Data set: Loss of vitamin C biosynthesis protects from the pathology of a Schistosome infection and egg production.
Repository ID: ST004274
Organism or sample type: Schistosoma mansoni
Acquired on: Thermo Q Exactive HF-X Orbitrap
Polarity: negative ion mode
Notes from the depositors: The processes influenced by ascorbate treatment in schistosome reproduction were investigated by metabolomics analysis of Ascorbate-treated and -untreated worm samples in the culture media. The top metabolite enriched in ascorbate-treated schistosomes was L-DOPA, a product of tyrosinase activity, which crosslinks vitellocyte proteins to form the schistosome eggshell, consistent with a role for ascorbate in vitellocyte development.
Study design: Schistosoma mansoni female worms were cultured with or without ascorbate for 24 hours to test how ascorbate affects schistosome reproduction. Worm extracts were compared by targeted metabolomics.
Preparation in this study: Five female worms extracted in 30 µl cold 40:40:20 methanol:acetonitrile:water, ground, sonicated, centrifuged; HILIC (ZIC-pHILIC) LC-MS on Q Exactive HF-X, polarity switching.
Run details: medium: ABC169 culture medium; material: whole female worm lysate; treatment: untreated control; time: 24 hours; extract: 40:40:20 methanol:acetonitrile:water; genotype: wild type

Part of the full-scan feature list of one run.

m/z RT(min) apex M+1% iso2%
105.960 1.56 3.0e5 - -
119.059 1.56 1.2e5 - -
210.077 1.56 1.1e5 - -
115.059 1.58 1.5e5 - -
308.116 1.58 1.4e5 - -
343.140 1.58 1.0e5 - -
96.009 1.60 3.0e5 - -
326.111 1.60 2.0e5 - -
156.001 1.60 1.1e5 - -
254.221 1.60 1.1e5 - -
255.249 1.62 1.3e5 - -
114.056 1.64 2.4e6 - -
138.019 1.64 3.3e5 - -
130.051 1.64 2.7e5 - -
256.241 1.64 2.4e5 - -
101.026 1.64 1.8e5 - -
254.148 1.64 1.7e5 - -
119.011 1.64 1.6e5 - -
126.019 1.64 1.6e5 - -
257.212 1.64 1.4e5 - -
171.077 1.64 1.3e5 - -
245.140 1.64 1.2e5 - -
140.986 1.64 1.1e5 - -
186.056 1.64 1.1e5 - -
283.275 1.67 3.3e5 - -
212.075 1.67 2.6e5 - -
165.067 1.67 2.4e5 - -
184.061 1.67 2.3e5 - -
203.104 1.67 1.7e5 - -
313.079 1.67 1.3e5 - -
208.061 1.67 1.3e5 - -
126.031 1.67 1.2e5 - -
122.024 1.69 3.2e5 - -
421.942 1.69 1.2e5 - -
156.994 1.69 1.2e5 - -
204.030 1.69 1.2e5 - -
79.957 1.71 3.0e5 - -
223.798 1.71 2.7e5 - -
137.035 1.71 1.3e5 - -
255.264 1.71 1.2e5 - -
239.033 1.73 9.7e5 - -
153.067 1.73 1.1e5 - -
197.082 1.73 1.1e5 - -
136.019 1.73 1.1e5 - -
170.833 1.75 3.5e5 - -
207.051 1.75 1.7e5 - -
172.830 1.75 1.4e5 - -
113.024 1.77 9.7e5 - -
132.868 1.77 8.0e5 - -
212.835 1.77 4.5e5 - -
168.836 1.77 2.9e5 - -
136.863 1.77 1.5e5 - -
157.994 1.77 1.4e5 - -
109.029 1.77 1.1e5 - -
100.012 1.77 1.0e5 - -
162.056 1.77 9.7e4 - -
98.025 1.79 5.7e5 - -
134.865 1.79 3.2e5 - -
128.063 1.79 1.3e5 - -
167.837 1.81 1.8e6 - -
171.831 1.81 4.3e5 - -
256.241 1.81 3.4e5 - -
135.049 1.81 2.5e5 - -
221.800 1.81 2.2e5 - -
169.834 1.83 1.3e6 - -
173.829 1.83 2.3e5 - -
171.007 1.85 3.0e5 - -
153.030 1.85 1.2e5 - -
187.007 1.86 1.8e6 10 -
158.871 1.86 1.3e6 - -
171.054 1.86 7.6e5 - -
160.868 1.86 6.2e5 - -
79.957 1.86 5.9e5 - -
283.273 1.86 4.1e5 - -
160.061 1.86 3.8e5 - -
96.970 1.86 3.4e5 - -
160.869 1.86 3.3e5 - -
102.020 1.86 3.0e5 - -
178.072 1.86 2.3e5 - -
311.099 1.86 1.4e5 - -
172.958 1.88 2.7e6 - -
76.970 1.88 2.0e6 - -
149.001 1.88 1.4e6 - -
245.032 1.88 7.2e5 - -
95.980 1.88 6.1e5 - -
154.947 1.88 5.8e5 - -
246.057 1.88 3.6e5 - -
176.984 1.88 3.6e5 - -
232.979 1.88 2.6e5 - -
842.554 1.88 2.5e5 - -
790.560 1.88 2.3e5 - -
164.035 1.88 2.1e5 - -
214.988 1.88 1.9e5 - -
255.216 1.88 1.9e5 - -
160.911 1.88 1.9e5 - -
179.011 1.88 1.9e5 - -
417.155 1.88 1.9e5 - -
229.134 1.88 1.8e5 - -
212.059 1.88 1.7e5 - -
839.563 1.88 1.7e5 - -
213.077 1.88 1.6e5 - -
235.072 1.88 1.6e5 - -
147.030 1.88 1.4e5 - -
170.970 1.90 1.1e6 - -
178.051 1.90 6.3e5 - -
465.304 1.90 5.1e5 47 -
122.025 1.90 3.9e5 - -
225.382 1.90 3.6e5 - -
246.024 1.90 3.0e5 - -
299.026 1.90 3.0e5 - -
865.579 1.90 2.8e5 - -
112.051 1.90 2.6e5 - -
168.050 1.90 1.8e5 - -
192.957 1.90 1.5e5 - -
255.227 1.92 2.0e6 - -
242.966 1.92 6.5e5 - -
283.257 1.92 6.3e5 - -
199.072 1.92 3.5e5 - -
259.120 1.92 3.3e5 - -
186.973 1.92 3.2e5 - -
109.996 1.92 2.6e5 - -
173.957 1.92 2.4e5 - -
494.352 1.92 2.3e5 - -
244.033 1.92 1.9e5 - -
173.045 1.92 1.9e5 - -
161.082 1.92 1.7e5 - -
90.986 1.92 1.6e5 - -
163.061 1.92 1.6e5 - -
327.233 1.92 1.5e5 - -
135.042 1.94 6.6e5 - -
179.056 1.94 4.8e5 - -
116.072 1.94 3.9e5 - -
147.066 1.94 3.3e5 - -
199.038 1.94 3.2e5 - -
108.998 1.94 3.2e5 - -
167.020 1.94 3.0e5 - -
385.178 1.94 3.0e5 - -
175.038 1.94 1.6e5 - -
132.038 1.94 1.6e5 - -
163.040 1.94 1.5e5 - -
312.299 1.94 1.4e5 - -
337.236 1.96 2.0e6 - -
283.255 1.96 8.5e5 - -
365.267 1.96 7.8e5 - -
237.091 1.96 6.5e5 - -
885.549 1.96 5.6e5 74 -
413.267 1.96 5.0e5 - -
345.282 1.96 4.0e5 - -
346.133 1.96 3.7e5 - -
504.177 1.96 3.5e5 - -
892.606 1.96 3.4e5 - -
844.607 1.96 3.3e5 - -
533.454 1.96 2.7e5 - -
561.486 1.96 2.6e5 - -
167.058 1.96 2.4e5 - -
316.254 1.96 2.2e5 - -
870.587 1.96 1.7e5 - -
896.638 1.96 1.7e5 - -
139.004 1.96 1.6e5 - -
270.102 1.98 2.4e6 10 -
185.028 1.98 2.0e6 - -
255.158 1.98 1.3e6 17 -
599.320 1.98 1.3e6 30 -
217.048 1.98 1.3e6 - -
255.241 1.98 8.9e5 - -
372.312 1.98 4.0e5 - -
196.065 1.98 3.5e5 - -
96.977 1.98 3.4e5 - -
72.993 1.98 3.2e5 - -
257.212 1.98 2.7e5 - -
298.247 1.98 2.7e5 - -
173.093 1.98 2.6e5 - -
400.343 1.98 2.0e5 - -
255.259 1.98 2.0e5 - -
105.936 1.98 1.9e5 - -
846.622 1.98 1.8e5 - -
209.045 1.98 1.6e5 - -
177.096 1.98 1.5e5 - -
421.155 1.98 1.5e5 - -
171.026 1.98 1.4e5 - -
121.041 1.98 1.3e5 - -
317.250 2.00 9.0e5 - -
139.938 2.00 4.1e5 - -
203.002 2.00 3.6e5 - -
466.320 2.00 2.9e5 - -
341.196 2.00 2.8e5 - -
311.223 2.00 2.2e5 - -
381.241 2.00 2.1e5 - -
329.176 2.00 1.9e5 - -
582.377 2.00 1.7e5 - -
339.215 2.00 1.6e5 - -
77.873 2.00 1.4e5 - -
326.188 2.02 1.3e6 - -
255.307 2.02 1.2e6 - -
255.243 2.02 5.9e5 - -
255.246 2.02 3.8e5 - -
344.166 2.02 3.1e5 - -
366.271 2.02 3.0e5 - -
138.987 2.02 2.5e5 - -
196.025 2.02 2.1e5 - -
